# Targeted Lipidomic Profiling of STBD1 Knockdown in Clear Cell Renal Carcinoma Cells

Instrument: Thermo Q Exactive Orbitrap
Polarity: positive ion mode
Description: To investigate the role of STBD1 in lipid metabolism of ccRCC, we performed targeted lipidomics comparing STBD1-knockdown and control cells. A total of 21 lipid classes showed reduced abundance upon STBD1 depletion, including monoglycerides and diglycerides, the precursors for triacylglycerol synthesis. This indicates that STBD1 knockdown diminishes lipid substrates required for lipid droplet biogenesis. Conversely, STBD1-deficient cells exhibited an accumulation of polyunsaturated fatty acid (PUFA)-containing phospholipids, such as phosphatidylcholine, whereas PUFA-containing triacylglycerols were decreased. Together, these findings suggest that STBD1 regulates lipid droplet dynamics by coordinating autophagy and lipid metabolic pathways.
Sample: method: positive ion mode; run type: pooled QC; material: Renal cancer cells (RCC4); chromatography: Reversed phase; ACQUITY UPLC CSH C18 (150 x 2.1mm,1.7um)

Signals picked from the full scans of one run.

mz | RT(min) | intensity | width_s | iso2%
1448.1400 | 10.36 | 2.1e5 | 6 | -
1470.1247 | 10.36 | 1.9e5 | 6 | 57
591.5349 | 10.36 | 1.7e5 | 6 | -
803.6636 | 10.36 | 1.6e5 | 12 | -
888.6427 | 10.36 | 1.2e5 | 17 | -
1493.1091 | 10.36 | 1.0e5 | 8 | -
384.3345 | 10.36 | 5.2e4 | 19 | -
758.5702 | 10.38 | 8.7e5 | 11 | -
561.5245 | 10.38 | 4.1e5 | 9 | -
1454.0939 | 10.38 | 4.1e5 | 6 | 45
480.3087 | 10.38 | 3.4e5 | 8 | -
732.5893 | 10.38 | 3.3e5 | 25 | -
705.5540 | 10.38 | 3.0e5 | 8 | -
1404.0810 | 10.38 | 2.7e5 | 8 | -
754.5349 | 10.38 | 2.3e5 | 9 | -
862.6314 | 10.38 | 2.2e5 | 11 | -
462.2979 | 10.38 | 2.2e5 | 11 | -
1476.0747 | 10.38 | 2.1e5 | 6 | -
364.2610 | 10.38 | 1.5e5 | 9 | -
1498.1534 | 10.38 | 1.4e5 | 6 | 60
1520.1387 | 10.38 | 1.2e5 | 11 | 99
484.2819 | 10.38 | 1.1e5 | 9 | -
796.5252 | 10.41 | 3.5e5 | 11 | -
781.5910 | 10.41 | 3.4e5 | 9 | -
966.6858 | 10.41 | 2.5e5 | 8 | -
593.6354 | 10.41 | 2.1e5 | 8 | -
611.5403 | 10.41 | 2.1e5 | 8 | -
339.2892 | 10.41 | 1.9e5 | 11 | -
502.2929 | 10.41 | 1.4e5 | 9 | -
646.5247 | 10.41 | 9.5e4 | 9 | -
1542.1161 | 10.41 | 5.5e4 | 9 | -
800.5576 | 10.43 | 7.4e5 | 12 | 23
750.5366 | 10.43 | 5.3e5 | 9 | -
711.2141 | 10.43 | 5.0e5 | 5 | -
940.6695 | 10.43 | 4.9e5 | 6 | -
712.2122 | 10.43 | 4.0e5 | 5 | -
698.2170 | 10.43 | 3.5e5 | 8 | -
678.5437 | 10.43 | 3.5e5 | 9 | -
670.1798 | 10.43 | 3.5e5 | 6 | -
712.2365 | 10.43 | 3.4e5 | 6 | -
822.5396 | 10.43 | 2.8e5 | 8 | -
683.2032 | 10.43 | 2.7e5 | 6 | -
221.0847 | 10.43 | 2.6e5 | 6 | -
355.0698 | 10.43 | 2.5e5 | 6 | -
281.0515 | 10.43 | 2.4e5 | 6 | -
1480.1061 | 10.43 | 2.2e5 | 6 | 55
687.1395 | 10.43 | 2.2e5 | 6 | -
570.4582 | 10.43 | 1.7e5 | 11 | -
282.2788 | 10.43 | 1.6e5 | 9 | -
918.6894 | 10.43 | 1.4e5 | 6 | -
806.6042 | 10.43 | 1.3e5 | 12 | -
1531.1264 | 10.43 | 1.0e5 | 9 | -
587.5405 | 10.43 | 9.3e4 | 14 | -
439.3821 | 10.43 | 7.8e4 | 12 | -
281.2473 | 10.43 | 6.4e4 | 20 | -
226.1797 | 10.43 | 6.2e4 | 12 | -
429.0885 | 10.46 | 5.8e5 | 8 | -
669.1777 | 10.46 | 4.6e5 | 6 | -
912.6456 | 10.46 | 3.0e5 | 11 | -
699.2178 | 10.46 | 2.9e5 | 6 | -
430.4262 | 10.46 | 2.2e5 | 9 | -
772.5251 | 10.46 | 1.6e5 | 12 | -
659.5971 | 10.46 | 1.4e5 | 9 | -
859.8456 | 10.46 | 1.1e5 | 8 | -
780.5505 | 10.46 | 7.1e4 | 14 | -
361.2737 | 10.46 | 5.4e4 | 9 | -
886.6294 | 10.48 | 5.8e5 | 11 | -
437.1938 | 10.48 | 5.9e4 | 16 | -
807.6362 | 10.51 | 2.2e5 | 6 | -
781.6209 | 10.51 | 2.1e5 | 6 | -
748.5219 | 10.51 | 1.4e5 | 6 | -
554.5870 | 10.51 | 4.7e4 | 6 | -
759.6380 | 10.54 | 6.8e5 | 11 | -
589.4805 | 10.54 | 5.4e5 | 8 | -
726.5406 | 10.54 | 4.8e5 | 11 | -
852.5694 | 10.54 | 4.1e5 | 8 | -
992.7006 | 10.54 | 3.6e5 | 5 | -
636.6767 | 10.54 | 2.2e5 | 8 | -
675.5171 | 10.54 | 1.1e5 | 6 | -
751.5638 | 10.54 | 6.0e4 | 8 | -
844.6152 | 10.56 | 4.0e5 | 43 | 14
563.5397 | 10.56 | 1.9e5 | 9 | -
970.7203 | 10.56 | 1.9e5 | 11 | -
665.5350 | 10.56 | 1.6e5 | 11 | -
842.5438 | 10.56 | 1.3e5 | 11 | -
840.5745 | 10.56 | 1.0e5 | 8 | -
681.4837 | 10.56 | 4.5e4 | 8 | -
241.2161 | 10.56 | 4.4e4 | 6 | -
798.0913 | 10.59 | 2.0e5 | 14 | -
660.5561 | 10.59 | 1.9e5 | 8 | -
670.5619 | 10.59 | 1.2e5 | 19 | -
1514.1460 | 10.59 | 1.1e5 | 6 | -
1536.1299 | 10.59 | 9.6e4 | 9 | -
311.2214 | 10.59 | 5.1e4 | 45 | -
797.5891 | 10.61 | 5.2e5 | 9 | -
1550.2136 | 10.61 | 3.5e5 | 8 | 42
1572.1931 | 10.61 | 2.6e5 | 11 | -
524.5406 | 10.61 | 2.2e5 | 6 | -
777.5592 | 10.61 | 2.1e5 | 8 | -
1564.1589 | 10.61 | 2.1e5 | 6 | -
1191.3969 | 10.61 | 2.0e5 | 8 | -
896.5777 | 10.61 | 1.7e5 | 19 | -
1542.1838 | 10.61 | 1.4e5 | 8 | -
1534.2131 | 10.61 | 1.1e5 | 9 | -
569.4631 | 10.61 | 1.0e5 | 20 | -
1541.1702 | 10.61 | 9.2e4 | 8 | -
253.2160 | 10.61 | 8.2e4 | 76 | -
1602.2428 | 10.64 | 6.8e5 | 8 | 45
758.6057 | 10.64 | 5.8e5 | 12 | -
833.6502 | 10.64 | 3.8e5 | 16 | -
846.6697 | 10.64 | 2.2e5 | 11 | -
872.5687 | 10.64 | 1.1e5 | 11 | -
489.9452 | 10.64 | 9.8e4 | 40 | -
1658.1725 | 10.64 | 8.8e4 | 6 | -
1183.9008 | 10.64 | 8.4e4 | 11 | -
841.5786 | 10.64 | 7.3e4 | 17 | -
313.2371 | 10.64 | 7.0e4 | 35 | -
790.0948 | 10.64 | 6.9e4 | 16 | -
298.2457 | 10.64 | 5.9e4 | 43 | -
785.6542 | 10.67 | 8.0e5 | 9 | 14
1204.4042 | 10.67 | 5.7e5 | 11 | -
1624.2237 | 10.67 | 4.3e5 | 9 | 60
788.6776 | 10.67 | 4.1e5 | 14 | -
1217.4131 | 10.67 | 3.9e5 | 6 | -
788.7148 | 10.67 | 2.3e5 | 12 | -
1238.8991 | 10.67 | 2.0e5 | 8 | -
788.7361 | 10.67 | 1.5e5 | 8 | -
820.5917 | 10.67 | 1.3e5 | 8 | -
413.7854 | 10.67 | 9.1e4 | 12 | -
947.5772 | 10.67 | 8.8e4 | 17 | -
811.1004 | 10.69 | 7.6e5 | 12 | -
1336.2245 | 10.69 | 3.1e5 | 5 | -
824.1092 | 10.69 | 2.7e5 | 14 | -
894.5710 | 10.69 | 1.3e5 | 16 | -
916.6794 | 10.69 | 1.3e5 | 14 | -
784.6183 | 10.69 | 9.8e4 | 28 | -
281.2473 | 10.69 | 5.9e4 | 28 | -
822.6625 | 10.72 | 5.1e5 | 8 | -
868.5574 | 10.72 | 4.3e5 | 17 | 49
895.5772 | 10.72 | 2.7e5 | 17 | -
848.6142 | 10.72 | 1.0e5 | 36 | -
791.5661 | 10.72 | 8.0e4 | 11 | -
1233.3805 | 10.72 | 7.8e4 | 11 | -
734.6060 | 10.74 | 7.2e5 | 30 | 14
823.6056 | 10.74 | 5.7e5 | 13 | -
822.6014 | 10.74 | 5.6e5 | 8 | -
904.6022 | 10.74 | 4.1e5 | 14 | 16
844.6428 | 10.74 | 2.1e5 | 9 | -
302.3053 | 10.74 | 5.3e4 | 30 | -
804.5904 | 10.77 | 3.7e5 | 6 | -
1377.1479 | 10.77 | 2.1e5 | 6 | -
946.5741 | 10.77 | 2.0e5 | 16 | -
610.5407 | 10.77 | 6.6e4 | 9 | -
778.6550 | 10.77 | 6.4e4 | 6 | -
866.5910 | 10.77 | 5.7e4 | 9 | -
615.4965 | 10.80 | 3.2e5 | 8 | -
579.6191 | 10.80 | 2.9e5 | 6 | -
631.4702 | 10.80 | 5.9e4 | 9 | -
936.5454 | 10.80 | 5.4e4 | 6 | -
241.2160 | 10.80 | 4.6e4 | 40 | -
483.4088 | 10.80 | 3.6e4 | 37 | -
820.6215 | 10.82 | 3.9e5 | 14 | -
742.5363 | 10.82 | 2.1e5 | 8 | -
579.5352 | 10.82 | 9.5e4 | 6 | -
255.1954 | 10.82 | 5.2e4 | 40 | -
699.5537 | 10.85 | 3.5e5 | 6 | -
641.5120 | 10.85 | 3.4e5 | 8 | -
782.6038 | 10.85 | 3.0e5 | 17 | -
942.6874 | 10.85 | 1.2e5 | 8 | -
657.4860 | 10.85 | 6.6e4 | 9 | -
239.1487 | 10.85 | 4.4e4 | 42 | -
756.6351 | 10.88 | 7.2e5 | 6 | -
738.6241 | 10.88 | 3.5e5 | 6 | -
622.6615 | 10.88 | 2.4e5 | 11 | -
776.5586 | 10.88 | 2.4e5 | 11 | -
782.6504 | 10.88 | 2.2e5 | 8 | -
1578.1438 | 10.88 | 2.1e5 | 11 | 39
636.5566 | 10.88 | 1.6e5 | 8 | -
764.6412 | 10.88 | 1.6e5 | 8 | -
819.2879 | 10.88 | 1.3e5 | 6 | -
829.7989 | 10.88 | 1.3e5 | 17 | -
1494.9331 | 10.88 | 8.5e4 | 9 | -
690.5413 | 10.88 | 7.4e4 | 14 | -
1604.1618 | 10.88 | 7.0e4 | 8 | -
614.4842 | 10.88 | 5.1e4 | 42 | -
585.9685 | 10.88 | 5.1e4 | 6 | -
846.6357 | 10.90 | 3.0e5 | 11 | -
862.6310 | 10.90 | 2.9e5 | 14 | -
1556.1630 | 10.90 | 2.9e5 | 8 | 56
1534.1803 | 10.90 | 2.7e5 | 8 | -
1582.1793 | 10.90 | 1.8e5 | 8 | -
746.5144 | 10.90 | 1.6e5 | 11 | -
1359.8526 | 10.90 | 1.3e5 | 8 | -
733.5584 | 10.90 | 1.1e5 | 9 | -
731.5202 | 10.90 | 1.0e5 | 9 | -
1561.1954 | 10.90 | 8.5e4 | 6 | -
836.6523 | 10.90 | 7.2e4 | 13 | -
241.1796 | 10.90 | 6.0e4 | 42 | -
707.5410 | 10.90 | 5.3e4 | 13 | -
746.6787 | 10.90 | 4.8e4 | 6 | -
